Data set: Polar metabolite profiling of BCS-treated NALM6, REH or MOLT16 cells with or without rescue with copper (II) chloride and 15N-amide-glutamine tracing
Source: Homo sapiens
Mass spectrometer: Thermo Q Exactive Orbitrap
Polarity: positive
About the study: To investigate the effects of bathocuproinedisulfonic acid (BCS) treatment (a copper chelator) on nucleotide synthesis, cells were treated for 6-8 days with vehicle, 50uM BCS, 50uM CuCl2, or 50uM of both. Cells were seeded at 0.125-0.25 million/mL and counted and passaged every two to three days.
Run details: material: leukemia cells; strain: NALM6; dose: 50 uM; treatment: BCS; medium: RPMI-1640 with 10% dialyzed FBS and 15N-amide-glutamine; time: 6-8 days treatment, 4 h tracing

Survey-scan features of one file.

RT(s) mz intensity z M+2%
98 123.081 9.7e4 - -
101 339.288 3.8e5 - -
101 577.518 3.4e5 1 -
101 885.543 2.7e5 - -
101 884.539 2.4e5 - -
101 860.537 1.8e5 1 -
101 90.065 1.8e5 - -
101 862.552 1.5e5 1 -
102 840.567 7.4e5 1 19
102 762.523 4.5e5 1 76
102 625.516 3.6e5 1 -
102 886.552 2.6e5 - -
102 909.543 2.5e5 1 -
102 869.367 2.0e5 1 -
102 100.509 1.8e5 - -
102 603.535 1.5e5 - -
102 634.538 1.5e5 - -
102 864.569 1.4e5 - -
102 810.523 1.1e5 - -
102 87.839 1.1e5 - -
102 100.621 9.4e4 - -
104 449.336 7.0e5 - -
104 663.452 5.6e5 - -
104 788.540 5.5e5 1 -
104 885.363 5.2e5 1 -
104 918.369 4.7e5 1 -
104 84.284 3.2e5 - -
104 876.555 3.1e5 1 53
104 702.535 2.8e5 - -
104 87.062 2.7e5 - -
104 722.507 2.7e5 1 -
104 672.271 2.6e5 - -
104 691.309 2.6e5 - -
104 87.510 2.6e5 - -
104 89.953 2.4e5 - -
104 520.509 2.1e5 - -
104 605.551 1.7e5 - -
104 646.254 1.5e5 - -
105 745.591 8.1e5 - -
105 748.520 7.8e5 1 -
105 854.563 7.2e5 1 -
105 680.475 6.5e5 1 -
105 538.521 6.3e5 1 -
105 676.297 3.8e5 - -
105 901.341 3.3e5 - -
105 654.330 3.0e5 - -
105 880.584 2.9e5 1 -
105 658.290 2.9e5 - -
105 85.394 2.7e5 - -
105 369.350 2.3e5 - -
105 882.597 2.2e5 - -
105 820.580 2.1e5 - -
105 774.536 2.0e5 - -
105 536.505 2.0e5 - -
105 816.585 1.9e5 - -
105 167.034 1.9e5 - -
105 840.635 1.8e5 - -
105 684.198 1.5e5 - -
105 526.362 1.4e5 - -
105 662.570 1.3e5 - -
105 71.086 1.3e5 - -
107 153.114 5.7e5 - -
107 190.050 5.6e5 - -
107 87.092 5.5e5 - -
107 780.584 5.4e5 - -
107 128.118 5.3e5 - -
107 257.184 2.4e5 - -
107 86.950 2.2e5 - -
107 730.570 1.8e5 - -
107 823.600 1.5e5 - -
108 279.158 5.9e5 - -
108 436.341 4.0e5 - -
108 800.610 3.6e5 1 -
108 700.567 2.4e5 - -
108 450.340 2.1e5 - -
108 693.557 1.8e5 - -
108 824.648 1.7e5 - -
108 85.506 1.6e5 - -
108 816.641 1.6e5 - -
108 89.618 1.5e5 - -
108 638.569 1.2e5 - -
110 86.951 8.4e5 - -
110 858.593 8.2e5 1 -
110 720.549 7.8e5 1 -
110 81.394 7.0e5 - -
110 89.842 6.8e5 - -
110 90.066 6.6e5 - -
110 857.581 6.5e5 - -
110 820.617 6.0e5 1 -
110 84.285 5.7e5 - -
110 772.614 5.5e5 - -
110 728.519 5.5e5 1 -
110 818.602 5.3e5 1 -
110 352.320 4.9e5 - -
110 742.534 4.7e5 1 -
110 778.568 4.7e5 1 -
110 87.511 4.5e5 - -
110 776.551 4.5e5 - -
110 150.027 4.3e5 - -
110 754.531 4.1e5 1 -
110 87.063 4.0e5 - -
110 681.520 4.0e5 - -
110 764.552 3.7e5 1 -
110 81.618 3.6e5 - -
110 822.632 3.6e5 - -
110 89.954 3.3e5 - -
110 748.609 3.3e5 1 -
110 85.394 3.3e5 - -
110 90.177 3.2e5 - -
110 85.174 2.9e5 - -
110 87.623 2.9e5 - -
110 664.457 2.9e5 - -
110 87.175 2.8e5 - -
110 401.340 2.7e5 - -
110 870.991 2.4e5 - -
110 466.175 2.4e5 - -
110 740.555 2.4e5 - -
110 743.576 2.4e5 - -
110 861.612 2.0e5 - -
110 88.289 2.0e5 - -
110 824.612 1.9e5 - -
110 678.501 1.9e5 - -
110 576.409 1.9e5 - -
110 85.398 1.9e5 - -
110 125.000 1.8e5 - -
110 82.951 1.7e5 - -
110 284.294 1.6e5 - -
110 87.735 1.6e5 - -
110 84.732 1.5e5 - -
110 81.729 1.5e5 - -
110 85.286 1.4e5 - -
110 717.587 1.3e5 - -
110 102.091 1.3e5 - -
110 79.841 1.3e5 - -
110 87.287 1.3e5 - -
110 80.502 1.3e5 - -
110 717.523 1.3e5 - -
110 88.065 1.2e5 - -
111 748.573 6.1e5 1 -
111 256.850 5.9e5 - -
111 704.519 4.2e5 1 -
111 352.159 4.2e5 - -
111 689.554 3.7e5 - -
111 690.537 3.3e5 1 -
111 804.548 3.1e5 1 -
111 312.325 3.0e5 - -
111 862.622 2.8e5 - -
111 81.506 2.6e5 - -
111 354.335 2.3e5 - -
111 342.190 2.1e5 - -
111 765.519 1.5e5 - -
111 778.532 1.4e5 - -
112 369.237 2.9e5 - -
112 331.001 1.6e5 - -
114 360.179 8.3e5 1 -
114 446.992 4.6e5 - -
114 329.004 4.5e5 - -
114 719.538 4.5e5 - -
114 336.325 4.3e5 - -
114 421.317 3.9e5 - -
114 406.999 3.8e5 - -
114 860.608 3.2e5 - -
114 811.664 3.0e5 - -
114 773.618 2.5e5 - -
114 822.597 2.5e5 - -
114 193.123 2.3e5 - -
114 462.967 2.2e5 - -
114 392.253 1.9e5 - -
114 664.526 1.8e5 - -
114 612.552 1.8e5 - -
114 308.279 1.7e5 - -
114 378.968 1.4e5 - -
115 118.065 7.8e5 - -
115 813.679 6.0e5 1 -
115 105.034 5.7e5 - -
115 327.007 5.5e5 - -
115 78.174 4.4e5 - -
115 692.554 4.1e5 - -
115 793.552 4.0e5 - -
115 815.631 4.0e5 - -
115 771.564 3.9e5 - -
115 295.189 3.9e5 - -
115 781.588 3.8e5 - -
115 716.519 3.2e5 - -
115 85.394 3.1e5 - -
115 373.174 2.9e5 - -
115 738.540 2.8e5 1 -
115 221.117 2.6e5 - -
115 209.117 2.5e5 - -
115 131.082 2.4e5 - -
115 823.637 2.3e5 - -
115 237.112 2.2e5 - -
115 362.758 2.2e5 - -
115 777.555 2.1e5 - -
115 293.174 2.1e5 - -
115 785.647 2.0e5 - -
115 78.286 1.9e5 - -
115 532.386 1.4e5 - -
115 95.060 1.4e5 - -
117 184.074 7.4e5 - -
